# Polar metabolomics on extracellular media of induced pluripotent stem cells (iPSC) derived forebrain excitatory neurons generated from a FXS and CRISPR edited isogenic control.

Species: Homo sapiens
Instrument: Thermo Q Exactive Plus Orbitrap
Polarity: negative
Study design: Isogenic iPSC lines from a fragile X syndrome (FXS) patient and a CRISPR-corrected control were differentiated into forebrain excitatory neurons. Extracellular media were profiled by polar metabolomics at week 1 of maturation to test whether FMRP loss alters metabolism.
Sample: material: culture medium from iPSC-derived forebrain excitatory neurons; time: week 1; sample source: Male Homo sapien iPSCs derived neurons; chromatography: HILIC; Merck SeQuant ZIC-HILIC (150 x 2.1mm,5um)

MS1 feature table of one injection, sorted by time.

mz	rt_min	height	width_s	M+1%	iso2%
222.062	4.74	3.5e4	9	-	-
164.890	4.74	3.0e4	6	-	-
165.018	4.76	5.7e4	16	-	-
288.047	4.76	3.4e4	4	-	-
178.073	4.79	6.4e4	17	-	-
207.080	4.79	5.3e4	9	-	-
194.905	4.79	5.2e4	19	-	-
143.070	4.79	5.0e4	38	-	-
151.039	4.79	5.0e4	6	-	-
281.100	4.79	4.1e4	3	-	-
457.098	4.79	3.6e4	27	20	-
211.062	4.79	3.4e4	6	-	-
190.036	4.81	1.1e5	20	-	-
157.086	4.81	6.0e4	46	-	-
353.116	4.81	5.4e4	26	16	-
167.107	4.81	4.0e4	7	-	-
148.070	4.81	3.7e4	7	-	-
126.055	4.81	3.7e4	7	-	-
164.057	4.83	1.1e5	10	-	-
211.097	4.83	5.7e4	59	-	-
220.101	4.83	5.4e4	7	-	-
136.990	4.83	4.8e4	16	-	-
226.092	4.83	4.0e4	6	-	-
248.054	4.83	3.9e4	6	-	-
321.122	4.83	2.8e4	13	-	-
236.125	4.84	2.9e4	42	-	-
306.058	4.86	1.5e5	16	-	-
100.932	4.86	7.3e4	17	-	-
281.036	4.86	6.6e4	13	-	-
253.145	4.86	4.5e4	4	-	-
236.105	4.86	3.5e4	117	-	-
135.970	4.88	1.2e5	190	-	-
222.030	4.88	7.9e4	19	-	-
132.867	4.88	5.6e4	27	-	-
112.014	4.88	5.0e4	7	-	-
277.185	4.88	4.2e4	7	-	-
313.130	4.88	4.2e4	14	-	-
224.027	4.88	4.1e4	13	-	-
283.131	4.88	4.0e4	7	-	-
250.053	4.88	3.7e4	16	-	-
233.068	4.88	3.4e4	4	-	-
269.104	4.88	3.3e4	29	-	-
234.078	4.88	3.2e4	4	-	-
266.105	4.88	3.2e4	7	-	-
339.145	4.88	3.2e4	17	-	-
267.100	4.89	8.6e4	4	-	-
243.088	4.89	4.9e4	30	-	-
192.066	4.91	2.5e5	24	-	-
200.057	4.91	2.5e5	182	-	-
179.057	4.91	2.2e5	6	-	-
385.071	4.91	2.2e5	10	15	38
193.072	4.91	2.1e5	97	-	-
162.030	4.91	2.1e5	100	-	-
176.057	4.91	2.0e5	20	-	-
151.062	4.91	2.0e5	95	-	-
205.073	4.91	1.9e5	7	-	-
255.100	4.91	1.9e5	4	-	-
230.105	4.91	1.9e5	4	-	-
243.100	4.91	1.9e5	4	-	-
229.084	4.91	1.8e5	4	-	-
241.084	4.91	1.8e5	4	-	-
172.070	4.91	1.8e5	13	-	-
137.046	4.91	1.8e5	6	-	-
223.073	4.91	1.6e5	4	-	-
218.068	4.91	1.6e5	7	-	-
242.104	4.91	1.5e5	32	-	-
154.061	4.91	1.4e5	36	-	-
230.068	4.91	1.4e5	4	-	-
240.089	4.91	1.3e5	7	-	-
180.077	4.91	1.3e5	33	-	-
257.116	4.91	1.3e5	4	-	-
222.078	4.91	1.2e5	5	-	-
181.051	4.91	1.1e5	24	-	-
269.116	4.91	1.1e5	16	-	-
100.003	4.91	1.1e5	10	-	-
389.121	4.91	9.8e4	14	20	-
281.116	4.91	9.0e4	4	-	-
205.061	4.91	8.9e4	7	-	-
240.100	4.91	8.8e4	7	-	-
244.084	4.91	8.5e4	33	-	-
131.060	4.91	8.5e4	9	-	-
227.068	4.91	8.4e4	3	-	-
139.014	4.91	8.0e4	137	-	-
229.109	4.91	7.6e4	7	-	-
235.073	4.91	7.3e4	17	-	-
234.100	4.91	7.1e4	6	-	-
294.111	4.91	7.1e4	9	-	-
146.060	4.91	7.0e4	24	-	-
205.092	4.91	6.8e4	26	-	-
170.071	4.91	6.8e4	6	-	-
259.095	4.91	6.7e4	10	-	-
250.085	4.91	6.7e4	4	-	-
270.111	4.91	6.6e4	7	-	-
231.100	4.91	6.4e4	17	-	-
254.116	4.91	5.9e4	4	-	-
562.222	4.91	5.7e4	13	18	-
271.095	4.91	5.6e4	21	-	-
276.101	4.91	5.6e4	10	-	-
269.079	4.91	5.5e4	4	-	-
156.066	4.91	5.5e4	10	-	-
194.056	4.91	5.2e4	7	-	-
262.085	4.91	5.1e4	4	-	-
236.094	4.91	5.0e4	46	-	-
290.116	4.91	4.9e4	16	-	-
248.115	4.91	4.8e4	4	-	-
256.096	4.91	4.7e4	7	-	-
245.079	4.91	4.6e4	4	-	-
235.083	4.91	4.6e4	4	-	-
293.128	4.91	4.5e4	6	-	-
451.134	4.91	4.5e4	11	-	-
221.057	4.91	4.1e4	4	-	-
225.078	4.91	4.0e4	14	-	-
309.122	4.91	4.0e4	9	-	-
551.150	4.91	3.1e4	13	-	-
375.160	4.93	1.8e5	19	27	-
279.039	4.93	1.8e5	13	5	-
538.195	4.93	1.7e5	16	34	-
118.065	4.93	1.3e5	17	-	-
152.071	4.93	8.6e4	14	-	-
144.081	4.93	7.7e4	11	-	-
513.186	4.93	7.4e4	16	-	-
238.002	4.93	6.8e4	13	-	-
171.102	4.93	6.0e4	49	-	-
457.272	4.93	5.3e4	24	-	-
310.108	4.93	3.8e4	19	-	-
235.134	4.93	3.4e4	16	-	-
367.107	4.93	3.4e4	14	-	-
532.178	4.93	2.9e4	16	33	-
516.200	4.93	3.2e4	14	37	-
283.120	4.93	2.9e4	23	-	-
180.033	4.95	1.3e5	16	-	-
72.008	4.95	1.1e5	21	-	-
186.092	4.95	1.1e5	16	-	-
139.006	4.95	9.0e4	33	-	-
221.154	4.95	7.2e4	40	-	-
181.069	4.95	7.1e4	13	-	-
328.130	4.95	6.7e4	14	-	-
294.179	4.95	6.0e4	33	-	-
550.150	4.95	5.8e4	11	-	-
115.920	4.95	5.5e4	10	-	-
107.049	4.95	4.4e4	9	-	-
369.131	4.95	3.6e4	23	24	-
223.109	4.96	3.3e4	19	-	-
162.055	4.98	1.5e5	23	-	-
154.086	4.98	6.5e4	159	-	-
401.133	4.98	6.0e4	14	-	-
230.093	4.98	5.1e4	17	-	-
136.990	4.98	4.5e4	16	-	-
151.070	4.98	4.4e4	6	-	-
220.101	4.98	4.2e4	6	-	-
222.062	4.98	4.2e4	11	-	-
174.086	4.98	4.1e4	11	-	-
112.984	4.98	3.2e4	7	-	-
271.083	4.98	3.0e4	4	-	-
291.200	4.98	2.9e4	17	-	-
578.187	4.98	4.1e4	21	27	-
311.114	4.98	3.6e4	21	-	-
338.037	5.00	2.2e5	23	11	-
152.001	5.00	1.5e5	39	-	-
117.020	5.00	1.3e5	7	-	-
266.119	5.00	1.2e5	17	14	-
164.138	5.00	1.2e5	9	-	-
391.126	5.00	1.1e5	21	15	-
468.129	5.00	1.0e5	4	-	-
202.108	5.00	8.6e4	17	-	-
267.066	5.00	7.7e4	19	-	-
265.148	5.00	7.1e4	20	-	-
163.112	5.00	5.9e4	37	-	-
93.045	5.00	5.0e4	10	-	-
163.039	5.00	4.9e4	22	-	-
255.088	5.00	4.2e4	30	-	-
271.119	5.00	4.1e4	21	-	-
170.081	5.00	3.7e4	7	-	-
386.183	5.00	3.7e4	20	-	-
297.099	5.00	3.3e4	4	-	-
140.071	5.02	8.5e4	34	-	-
124.039	5.02	4.5e4	11	-	-
245.116	5.02	4.1e4	7	-	-
137.071	5.02	3.2e4	9	-	-
232.120	5.02	3.1e4	4	-	-
229.121	5.02	3.0e4	4	-	-
355.136	5.03	4.5e4	14	-	-
94.037	5.05	5.2e4	23	-	-
220.101	5.05	4.8e4	9	-	-
137.940	5.05	3.8e4	10	-	-
136.014	5.07	7.3e4	34	-	-
119.035	5.07	6.5e4	34	-	-
84.027	5.07	6.2e4	11	-	-
116.034	5.07	6.1e4	34	-	-
215.057	5.07	6.0e4	27	-	-
73.016	5.07	4.7e4	6	-	-
135.038	5.07	4.6e4	14	-	-
356.160	5.07	4.3e4	34	-	-
167.107	5.07	4.2e4	29	-	-
148.070	5.07	4.0e4	6	-	-
515.107	5.08	6.3e4	16	23	-
94.003	5.10	1.9e5	30	-	-
117.020	5.10	1.7e5	6	-	-
146.024	5.10	1.0e5	209	-	-
94.040	5.10	8.7e4	34	-	-
